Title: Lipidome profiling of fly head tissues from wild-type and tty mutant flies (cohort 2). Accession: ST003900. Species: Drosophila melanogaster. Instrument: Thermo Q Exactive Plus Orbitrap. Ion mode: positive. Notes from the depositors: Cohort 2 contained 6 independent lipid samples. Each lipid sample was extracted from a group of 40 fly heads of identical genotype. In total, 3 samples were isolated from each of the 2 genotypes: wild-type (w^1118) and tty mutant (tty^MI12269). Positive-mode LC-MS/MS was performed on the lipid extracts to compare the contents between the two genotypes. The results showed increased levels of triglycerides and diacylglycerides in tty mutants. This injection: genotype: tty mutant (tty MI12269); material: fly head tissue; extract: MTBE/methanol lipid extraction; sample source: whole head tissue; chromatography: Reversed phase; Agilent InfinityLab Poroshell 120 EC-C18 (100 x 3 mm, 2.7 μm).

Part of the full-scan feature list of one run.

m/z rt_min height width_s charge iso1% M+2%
485.111 9.18 1.6e5 3 - - -
1010.073 9.19 2.7e5 7 - - -
1030.595 9.19 2.1e5 7 2 80 -
656.261 9.19 2.0e5 9 - - -
518.290 9.20 4.6e5 12 - - -
1030.133 9.20 4.2e5 8 2 115 -
1009.109 9.20 3.2e5 8 - - -
502.323 9.20 3.1e5 4 - - -
510.801 9.20 2.9e5 11 - - -
1016.674 9.20 2.2e5 7 - - -
526.275 9.20 2.2e5 10 - - -
1028.625 9.20 2.1e5 6 - - -
614.214 9.20 1.8e5 4 - - -
986.581 9.20 1.4e5 5 - - -
945.689 9.20 1.4e5 4 - - -
516.239 9.21 7.4e5 12 - - -
393.239 9.21 5.7e5 23 1 32 -
534.355 9.21 5.3e5 15 - - -
532.212 9.21 5.1e5 13 - - -
999.630 9.21 4.3e5 8 1 38 -
681.457 9.21 4.2e5 2 - - -
730.530 9.21 2.9e5 10 - - -
1022.615 9.21 2.3e5 9 - - -
482.302 9.21 2.2e5 8 - - -
756.931 9.21 2.2e5 8 - - -
759.934 9.21 2.1e5 9 - - -
626.330 9.21 1.9e5 11 - - -
1023.564 9.21 1.9e5 16 - - -
680.245 9.21 1.8e5 11 - - -
306.254 9.21 1.8e5 15 - - -
478.180 9.21 1.7e5 3 - - -
592.232 9.21 1.3e5 3 - - -
978.060 9.21 5.9e5 8 1 31 -
725.483 9.21 3.6e5 7 - - -
502.328 9.21 3.4e5 11 - - -
1002.585 9.21 3.1e5 12 - - -
1040.628 9.21 3.1e5 6 - - -
746.899 9.21 2.6e5 6 - - -
767.922 9.21 2.5e5 7 2 139 -
735.908 9.21 2.4e5 9 - - -
770.929 9.21 2.0e5 6 2 85 -
778.913 9.21 1.7e5 8 - - -
757.890 9.21 1.3e5 12 - - -
1020.105 9.22 4.9e5 9 - - -
604.259 9.22 3.8e5 17 - - -
989.051 9.22 3.3e5 7 - - -
513.302 9.22 2.9e5 14 - - -
1027.588 9.22 1.8e5 6 - - -
538.230 9.22 1.7e5 10 - - -
998.627 9.23 1.2e6 9 - - -
1041.588 9.23 6.2e5 8 1 56 19
579.412 9.23 4.9e5 13 1 34 -
726.499 9.23 4.7e5 10 1 40 -
1029.632 9.23 4.0e5 9 - - -
461.284 9.23 3.6e5 6 - - -
703.470 9.23 3.1e5 15 - - -
505.251 9.23 3.1e5 10 2 67 -
511.303 9.23 2.8e5 4 - - -
1017.631 9.23 2.5e5 5 - - -
727.919 9.23 2.2e5 5 2 65 -
517.243 9.23 1.9e5 11 - - -
917.560 9.23 1.3e5 8 - - -
306.263 9.24 1.1e6 13 - - -
448.339 9.24 9.1e5 12 1 28 -
565.397 9.24 5.5e5 13 - - -
1008.608 9.24 4.4e5 8 1 67 -
1015.670 9.24 3.9e5 6 - - -
598.242 9.24 3.8e5 18 - - -
477.959 9.24 3.1e5 12 - - -
789.986 9.24 2.2e5 6 - - -
1031.136 9.24 2.0e5 9 - - -
757.433 9.24 1.9e5 5 2 81 -
327.193 9.24 1.9e5 13 - - -
687.507 9.24 1.8e5 5 - - -
460.273 9.24 1.8e5 6 - - -
760.898 9.24 1.4e5 4 - - -
914.550 9.24 1.4e5 12 - - -
489.277 9.25 7.1e5 10 - - -
998.583 9.25 5.0e5 7 2 107 -
1009.572 9.25 3.9e5 4 1 57 -
989.553 9.25 2.6e5 6 - - -
510.301 9.25 2.5e5 13 - - -
582.265 9.25 2.2e5 9 - - -
1000.042 9.25 1.8e5 10 - - -
986.043 9.25 1.6e5 4 - - -
460.281 9.26 1.3e6 10 - - -
497.266 9.26 1.1e6 10 2 51 -
529.279 9.26 3.6e5 12 - - -
518.792 9.26 3.3e5 7 - - -
703.972 9.26 3.1e5 12 - - -
478.624 9.26 3.0e5 9 - - -
1018.133 9.26 2.4e5 4 2 65 -
477.963 9.26 2.1e5 12 - - -
1021.106 9.26 2.1e5 7 - - -
1022.526 9.26 1.9e5 6 - - -
319.230 9.26 1.4e5 15 - - -
364.232 9.26 1.3e5 9 - - -
312.362 9.27 1.3e6 11 1 23 -
576.260 9.27 9.4e5 16 - - -
560.282 9.27 6.0e5 13 - - -
467.376 9.27 4.8e5 12 - - -
1007.605 9.27 3.7e5 8 - - -
570.281 9.27 3.3e5 5 - - -
659.444 9.27 3.1e5 7 2 55 -
658.509 9.27 3.0e5 10 - - -
429.318 9.27 2.8e5 9 - - -
566.400 9.27 2.5e5 9 - - -
681.958 9.27 2.5e5 11 - - -
376.341 9.27 2.3e5 13 - - -
716.980 9.27 2.3e5 10 - - -
694.465 9.27 2.2e5 19 - - -
687.428 9.27 2.1e5 11 - - -
987.585 9.27 1.9e5 6 - - -
1029.128 9.27 1.6e5 8 - - -
999.541 9.28 6.7e5 11 1 74 -
614.483 9.28 4.3e5 10 1 40 -
686.504 9.28 3.4e5 9 - - -
988.549 9.28 2.9e5 9 - - -
489.778 9.28 2.7e5 9 - - -
307.267 9.28 2.5e5 7 - - -
761.006 9.28 2.3e5 7 - - -
993.525 9.28 1.7e5 9 - - -
302.144 9.28 1.6e5 9 - - -
463.130 9.28 1.4e5 11 - - -
439.208 9.28 1.4e5 6 - - -
524.351 9.28 1.3e5 6 - - -
614.214 9.29 1.5e5 6 - - -
531.324 9.30 5.8e5 13 - - -
461.285 9.30 3.3e5 3 - - -
561.285 9.30 2.9e5 12 - - -
577.263 9.30 2.8e5 9 - - -
943.577 9.30 2.7e5 7 - - -
736.410 9.30 2.5e5 9 - - -
1008.105 9.30 2.1e5 8 - - -
444.368 9.30 2.0e5 8 - - -
638.446 9.30 1.9e5 5 - - -
987.082 9.30 1.9e5 12 - - -
309.239 9.30 1.8e5 20 - - -
770.929 9.30 1.7e5 3 - - -
383.240 9.30 1.7e5 12 - - -
375.250 9.30 1.6e5 3 - - -
434.310 9.30 1.3e5 5 - - -
438.269 9.31 2.7e5 15 - - -
954.563 9.31 2.5e5 7 - - -
637.431 9.31 2.3e5 14 2 44 -
965.558 9.31 2.3e5 4 - - -
378.284 9.31 1.8e5 11 - - -
716.478 9.31 1.6e5 7 - - -
305.247 9.31 1.6e5 13 - - -
760.504 9.31 1.5e5 4 - - -
488.274 9.32 5.8e5 11 - - -
556.336 9.32 3.6e5 13 1 27 -
1021.522 9.32 2.9e5 12 - - -
465.207 9.32 1.6e5 5 - - -
642.477 9.33 4.3e5 10 1 34 -
423.350 9.33 3.1e5 11 - - -
682.472 9.33 2.7e5 12 - - -
944.580 9.33 1.8e5 7 - - -
399.357 9.33 1.5e5 10 - - -
619.918 9.33 1.5e5 9 - - -
503.283 9.33 1.5e5 8 - - -
437.266 9.34 9.3e5 22 - - -
424.362 9.34 4.4e5 18 - - -
372.347 9.34 4.3e5 15 - - -
307.224 9.34 4.1e5 17 - - -
427.303 9.34 3.5e5 6 - - -
358.367 9.34 3.0e5 9 - - -
457.232 9.34 2.7e5 8 1 32 -
421.339 9.34 2.0e5 7 - - -
337.329 9.34 1.5e5 13 - - -
591.886 9.34 1.5e5 17 - - -
339.250 9.34 3.1e5 9 - - -
966.562 9.34 2.0e5 7 - - -
976.546 9.34 1.4e5 4 - - -
343.187 9.34 1.3e5 13 - - -
594.943 9.35 2.0e5 18 - - -
535.882 9.36 3.0e5 8 - - -
509.301 9.36 2.2e5 9 - - -
392.292 9.36 1.3e5 11 - - -
661.506 9.36 1.3e5 15 - - -
376.318 9.37 6.9e5 15 1 32 -
517.280 9.37 2.4e5 6 2 60 -
558.282 9.37 1.5e5 5 - - -
1006.133 9.37 1.5e5 4 2 115 -
675.522 9.37 1.5e5 10 - - -
394.243 9.37 1.4e5 7 - - -
984.608 9.37 1.4e5 3 - - -
615.920 9.38 2.1e5 8 - - -
520.266 9.38 1.7e5 6 - - -
460.273 9.38 1.3e5 5 - - -
386.362 9.39 3.8e5 15 - - -
331.224 9.39 2.6e5 16 - - -
520.790 9.39 1.7e5 10 - - -
425.366 9.39 1.7e5 14 - - -
1016.669 9.39 1.5e5 13 - - -
973.624 9.40 1.2e6 5 1 39 19
1037.653 9.40 7.8e5 6 1 63 -
336.325 9.40 6.0e5 14 - - -
570.457 9.40 5.8e5 13 1 34 -
598.452 9.40 3.9e5 11 - - -
